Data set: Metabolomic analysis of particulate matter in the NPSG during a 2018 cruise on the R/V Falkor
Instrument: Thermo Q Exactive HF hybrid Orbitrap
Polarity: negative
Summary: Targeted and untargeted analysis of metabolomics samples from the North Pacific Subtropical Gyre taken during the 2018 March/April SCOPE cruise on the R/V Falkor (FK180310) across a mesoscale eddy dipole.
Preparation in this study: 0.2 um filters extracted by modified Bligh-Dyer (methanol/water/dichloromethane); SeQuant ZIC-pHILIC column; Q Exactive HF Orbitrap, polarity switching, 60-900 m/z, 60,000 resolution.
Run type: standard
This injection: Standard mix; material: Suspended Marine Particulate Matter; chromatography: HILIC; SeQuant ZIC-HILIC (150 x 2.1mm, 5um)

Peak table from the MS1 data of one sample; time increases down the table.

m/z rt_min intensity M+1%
173.046 15.72 2.2e5 -
116.024 15.72 2.0e5 -
97.039 15.72 1.6e5 -
174.066 15.72 1.5e5 -
96.055 15.72 1.5e5 -
96.008 15.72 1.3e5 -
61.037 15.72 1.1e5 -
178.061 15.72 1.0e5 -
140.045 15.72 1.0e5 -
193.073 15.72 8.9e4 -
90.009 15.74 4.8e5 -
159.067 15.74 4.3e5 -
133.051 15.74 4.2e5 -
123.055 15.74 3.9e5 -
95.024 15.74 3.9e5 -
107.024 15.74 3.7e5 -
186.078 15.74 3.4e5 -
93.008 15.74 3.4e5 -
147.067 15.74 3.3e5 -
172.062 15.74 3.0e5 -
187.062 15.74 2.9e5 -
144.056 15.74 2.7e5 -
202.073 15.74 2.5e5 -
161.046 15.74 2.4e5 -
138.066 15.74 2.4e5 -
146.035 15.74 2.2e5 -
135.055 15.74 2.0e5 -
164.046 15.74 1.8e5 -
173.082 15.74 1.8e5 -
190.073 15.74 1.7e5 -
123.019 15.74 1.5e5 -
201.077 15.74 1.5e5 -
210.078 15.74 1.3e5 -
156.056 15.74 1.2e5 -
61.011 15.74 1.1e5 -
94.029 15.74 1.1e5 -
205.072 15.74 1.1e5 -
134.071 15.74 1.1e5 -
165.077 15.74 9.3e4 -
119.060 15.74 9.2e4 -
135.067 15.74 7.8e4 -
232.084 15.74 6.7e4 -
61.009 15.75 1.4e5 -
129.091 15.75 1.1e5 -
60.870 15.77 5.1e5 -
60.978 15.77 1.3e5 -
84.008 15.77 1.2e5 -
158.007 15.77 8.6e4 -
194.969 15.78 9.8e4 -
110.024 15.80 8.6e4 -
107.933 15.80 7.9e4 -
61.027 15.81 3.1e5 -
61.998 15.81 2.4e5 -
198.078 15.81 2.0e5 -
560.876 15.81 1.6e5 -
61.005 15.81 1.3e5 -
185.082 15.81 1.1e5 -
89.023 15.83 9.3e4 -
139.050 15.84 1.5e5 -
191.093 15.84 1.1e5 -
171.138 15.84 7.1e4 -
191.057 15.87 1.3e5 -
78.918 15.87 8.2e4 -
85.028 15.89 1.2e5 -
94.963 15.89 1.1e5 -
157.000 15.89 1.1e5 -
96.969 15.89 1.0e5 -
60.979 15.90 1.3e5 -
256.947 15.90 1.0e5 -
80.916 15.90 9.6e4 -
84.008 15.90 9.4e4 -
99.044 15.90 8.7e4 -
61.010 15.93 1.4e5 -
127.050 15.93 9.3e4 -
60.869 15.95 3.8e5 -
61.036 15.95 2.2e5 -
311.398 15.95 1.2e5 -
310.898 15.95 8.9e4 -
61.017 15.96 4.7e5 -
213.073 15.98 1.2e5 -
110.043 16.01 1.2e5 -
96.976 16.03 8.4e4 -
61.017 16.04 2.0e5 -
61.008 16.04 1.3e5 -
60.974 16.04 1.2e5 -
249.970 16.04 1.2e5 -
311.897 16.07 1.1e5 -
312.397 16.07 9.5e4 -
166.054 16.09 1.0e5 -
151.039 16.09 7.3e4 -
227.331 16.10 1.4e5 -
171.138 16.10 9.5e4 -
82.040 16.13 5.4e5 -
66.009 16.13 5.2e5 -
107.024 16.13 4.5e5 -
111.055 16.13 3.7e5 -
110.035 16.13 3.4e5 -
108.019 16.13 3.4e5 -
111.019 16.13 2.6e5 -
164.046 16.13 2.4e5 -
114.019 16.13 2.1e5 -
99.019 16.13 1.9e5 -
135.055 16.13 1.8e5 -
137.940 16.13 1.7e5 -
152.046 16.13 1.6e5 -
166.061 16.13 1.5e5 -
173.082 16.13 1.5e5 -
100.039 16.13 1.4e5 -
185.082 16.13 1.2e5 -
96.056 16.13 1.2e5 -
94.029 16.13 8.9e4 -
98.035 16.13 7.7e4 -
121.051 16.15 4.8e5 -
201.077 16.15 1.4e5 -
129.091 16.18 1.3e5 -
198.955 16.19 8.8e4 -
227.331 16.21 1.5e5 -
61.009 16.22 1.1e5 -
159.067 16.24 4.7e5 -
133.040 16.24 2.9e5 -
89.013 16.24 2.3e5 -
190.073 16.24 1.9e5 -
225.089 16.24 1.5e5 -
210.078 16.24 1.2e5 -
131.035 16.25 5.4e5 -
130.040 16.25 5.3e5 -
118.040 16.25 5.2e5 -
163.062 16.25 5.1e5 -
171.067 16.25 4.7e5 -
157.051 16.25 4.7e5 -
150.066 16.25 4.6e5 -
133.051 16.25 3.7e5 -
186.078 16.25 3.2e5 -
147.067 16.25 2.9e5 -
189.078 16.25 2.4e5 -
119.024 16.25 1.9e5 -
116.024 16.25 1.9e5 -
161.046 16.25 1.8e5 -
201.078 16.25 1.4e5 -
84.008 16.25 1.2e5 -
191.057 16.25 1.0e5 -
108.056 16.25 1.0e5 -
140.045 16.27 1.7e5 -
134.071 16.27 1.6e5 -
96.008 16.27 1.2e5 -
560.876 16.28 1.2e5 -
60.957 16.30 2.5e5 -
134.985 16.30 1.2e5 -
256.947 16.31 1.1e5 -
157.000 16.33 9.4e4 -
205.072 16.36 1.5e5 -
96.056 16.36 1.4e5 -
213.089 16.36 1.3e5 -
129.091 16.36 1.1e5 -
146.054 16.36 8.0e4 -
60.870 16.37 5.1e5 -
157.015 16.37 1.2e5 -
61.010 16.37 1.2e5 -
156.942 16.37 9.0e4 -
227.330 16.39 1.7e5 -
312.397 16.39 1.2e5 -
146.071 16.40 2.3e5 -
164.046 16.40 1.8e5 -
161.046 16.40 1.2e5 -
107.933 16.46 1.1e5 -
60.967 16.48 5.0e5 -
60.978 16.48 1.3e5 -
135.970 16.48 1.1e5 -
94.029 16.48 8.3e4 -
185.082 16.51 1.0e5 -
127.050 16.51 8.4e4 -
198.955 16.51 7.9e4 -
174.940 16.52 1.6e5 -
94.963 16.54 1.1e5 -
183.067 16.54 8.2e4 -
312.897 16.55 9.0e4 -
210.078 16.55 7.8e4 -
99.044 16.57 1.1e5 -
61.002 16.60 4.0e5 -
134.071 16.63 1.4e5 -
129.055 16.63 1.4e5 -
164.082 16.63 1.2e5 -
174.066 16.63 1.2e5 -
138.030 16.63 9.9e4 -
230.104 16.63 7.4e4 -
60.967 16.66 5.0e5 -
227.327 16.66 1.7e5 -
310.898 16.66 1.3e5 -
61.017 16.68 3.6e5 -
208.949 16.68 1.2e5 -
61.027 16.69 2.8e5 -
61.036 16.69 2.3e5 -
135.970 16.69 1.1e5 -
60.974 16.69 1.0e5 -
183.067 16.71 9.3e4 -
207.953 16.74 1.4e5 -
76.997 16.75 1.0e5 -
125.899 16.75 1.0e5 -
200.094 16.75 7.1e4 -
60.957 16.77 2.2e5 -
101.034 16.77 6.4e4 -
166.054 16.78 1.1e5 -
216.089 16.81 1.9e5 -
134.984 16.81 7.8e4 -
108.019 16.84 5.3e5 -
175.062 16.84 4.9e5 -
93.008 16.84 4.8e5 -
90.009 16.84 4.3e5 -
138.066 16.84 4.1e5 -
97.040 16.84 3.8e5 -
124.051 16.84 3.7e5 -
111.019 16.84 3.1e5 -
172.062 16.84 3.0e5 -
202.073 16.84 3.0e5 -
144.056 16.84 2.9e5 -
152.046 16.84 2.7e5 -
137.035 16.84 2.6e5 -
164.046 16.84 2.6e5 -
161.046 16.84 2.4e5 -
114.018 16.84 2.4e5 -
96.008 16.84 2.2e5 -
134.071 16.84 2.2e5 -
113.034 16.84 1.9e5 -
94.029 16.84 1.9e5 -
96.056 16.84 1.9e5 -
150.030 16.84 1.7e5 -
123.019 16.84 1.7e5 -
184.062 16.84 1.7e5 -
139.050 16.84 1.6e5 -
133.059 16.84 1.6e5 -
225.089 16.84 1.5e5 -
158.046 16.84 1.4e5 -
191.093 16.84 1.3e5 -
92.032 16.84 1.3e5 -
135.030 16.84 1.2e5 -
158.035 16.84 1.0e5 -
217.073 16.84 9.4e4 -
158.007 16.84 9.2e4 -
128.034 16.84 8.7e4 -
140.046 16.86 1.5e5 -
84.008 16.86 1.5e5 -
108.038 16.86 1.4e5 -
560.876 16.86 1.3e5 -
127.050 16.86 1.2e5 -
243.100 16.86 9.6e4 -
194.969 16.87 8.1e4 -
61.010 16.90 1.5e5 -
60.974 16.90 1.3e5 -
230.104 16.90 1.1e5 -
310.898 16.90 9.9e4 -
60.869 16.92 4.4e5 -
108.055 16.93 1.5e5 -
107.024 16.95 5.4e5 -
133.051 16.95 5.0e5 -
162.066 16.95 3.8e5 -
125.035 16.95 3.6e5 -
149.046 16.95 3.5e5 -
111.055 16.95 3.4e5 -
177.077 16.95 3.2e5 -
99.019 16.95 2.8e5 -
173.046 16.95 2.7e5 -
173.082 16.95 2.4e5 -
135.055 16.95 2.2e5 -
89.013 16.95 1.9e5 -
185.082 16.95 1.8e5 -
138.030 16.95 1.6e5 -
205.072 16.95 1.6e5 -
165.077 16.95 1.4e5 -
191.057 16.95 1.4e5 -
188.057 16.95 1.3e5 -
203.093 16.95 1.3e5 -
99.044 16.95 1.2e5 -
151.050 16.95 1.1e5 -
193.073 16.95 1.1e5 -
158.071 16.95 9.5e4 -
198.956 16.95 6.8e4 -
123.055 16.96 4.4e5 -
138.066 16.96 3.6e5 -
189.078 16.96 3.0e5 -
187.062 16.96 3.0e5 -
69.008 16.96 2.2e5 -
199.170 16.96 1.2e5 -
104.024 16.96 1.2e5 -
164.082 16.96 1.1e5 -
112.039 16.96 9.9e4 -
176.046 16.96 9.7e4 -
177.041 16.96 8.1e4 -
61.001 16.98 4.7e5 -
311.897 16.98 1.2e5 -
94.963 16.98 8.6e4 -
60.870 16.99 4.8e5 -
61.003 17.01 2.1e5 -
61.009 17.01 1.8e5 -
135.970 17.04 9.8e4 -
107.933 17.04 7.9e4 -
249.970 17.04 7.3e4 -
61.027 17.05 2.3e5 -
161.082 17.05 1.8e5 -
120.019 17.05 1.7e5 -
134.985 17.05 1.2e5 -
115.014 17.05 6.0e4 -
227.330 17.07 1.7e5 -
101.034 17.07 1.1e5 -
125.899 17.07 8.2e4 -
157.015 17.08 1.1e5 -
85.028 17.08 9.6e4 -
60.957 17.10 2.2e5 -
76.997 17.10 9.4e4 -
61.036 17.11 2.0e5 -
60.978 17.13 1.3e5 -
60.956 17.14 2.9e5 -
208.949 17.14 1.6e5 -
127.039 17.14 8.3e4 -
256.947 17.16 1.2e5 -
61.027 17.17 2.6e5 -
200.094 17.17 9.7e4 -
133.059 17.17 9.4e4 -
102.027 17.17 9.1e4 -
96.976 17.17 8.6e4 -
87.019 17.20 1.1e5 -
134.985 17.20 7.4e4 -
67.029 17.23 2.1e5 -
113.034 17.23 1.5e5 -
84.008 17.23 1.3e5 -
78.918 17.23 1.2e5 -
160.062 17.23 1.2e5 -
161.082 17.23 1.1e5 -
108.055 17.23 1.1e5 -
174.067 17.23 1.1e5 -
89.023 17.23 9.7e4 -
60.967 17.25 4.8e5 -
135.030 17.25 1.6e5 -
139.050 17.25 1.5e5 -
129.055 17.25 1.3e5 -
184.062 17.25 1.2e5 -
143.070 17.25 6.8e4 -
61.017 17.26 5.3e5 -
60.869 17.29 5.0e5 -
129.091 17.29 1.0e5 -
61.009 17.31 1.3e5 -
156.942 17.31 1.1e5 -
136.978 17.33 1.4e5 -
207.953 17.33 9.9e4 -
91.021 17.34 2.3e5 -
159.067 17.36 5.3e5 -
107.043 17.36 4.7e5 -
147.067 17.36 4.4e5 -
119.024 17.36 3.7e5 -
173.046 17.36 3.6e5 -
93.008 17.36 3.4e5 -
133.040 17.36 3.2e5 -
116.024 17.36 2.7e5 -
172.062 17.36 2.6e5 -
166.061 17.36 2.2e5 -
201.077 17.36 2.0e5 -
185.082 17.36 2.0e5 -
178.062 17.36 1.8e5 -
89.013 17.36 1.7e5 -
150.030 17.36 1.7e5 -
191.093 17.36 1.5e5 -
225.089 17.36 1.4e5 -
156.056 17.36 1.2e5 -
108.038 17.36 1.1e5 -
203.093 17.36 9.4e4 -
121.040 17.37 2.7e5 -
82.040 17.39 5.2e5 -
228.089 17.39 1.4e5 -
560.875 17.39 1.3e5 -
168.077 17.39 6.3e4 -
83.993 17.40 1.6e5 -
227.329 17.42 1.8e5 -
60.967 17.43 4.9e5 -
137.046 17.45 8.6e4 -
157.997 17.46 9.6e4 -
108.019 17.48 5.2e5 -
150.066 17.48 4.6e5 -
147.067 17.48 4.3e5 -
97.040 17.48 3.5e5 -
134.071 17.48 1.8e5 -
164.082 17.48 1.0e5 -
127.050 17.49 1.1e5 -
61.027 17.51 2.9e5 -
73.028 17.51 2.0e5 -
99.044 17.51 1.2e5 -
194.969 17.51 9.3e4 -
158.071 17.52 1.1e5 -
174.067 17.52 1.0e5 -
76.997 17.52 7.8e4 -
219.088 17.52 7.0e4 -
560.876 17.54 1.0e5 -
186.078 17.55 3.9e5 -
161.046 17.55 2.4e5 -
190.073 17.55 2.1e5 -
164.046 17.55 2.0e5 -
80.916 17.55 1.4e5 -
225.089 17.55 1.1e5 -
89.013 17.55 1.1e5 -
102.027 17.55 7.8e4 -
60.968 17.58 1.4e5 -
133.059 17.58 1.1e5 -
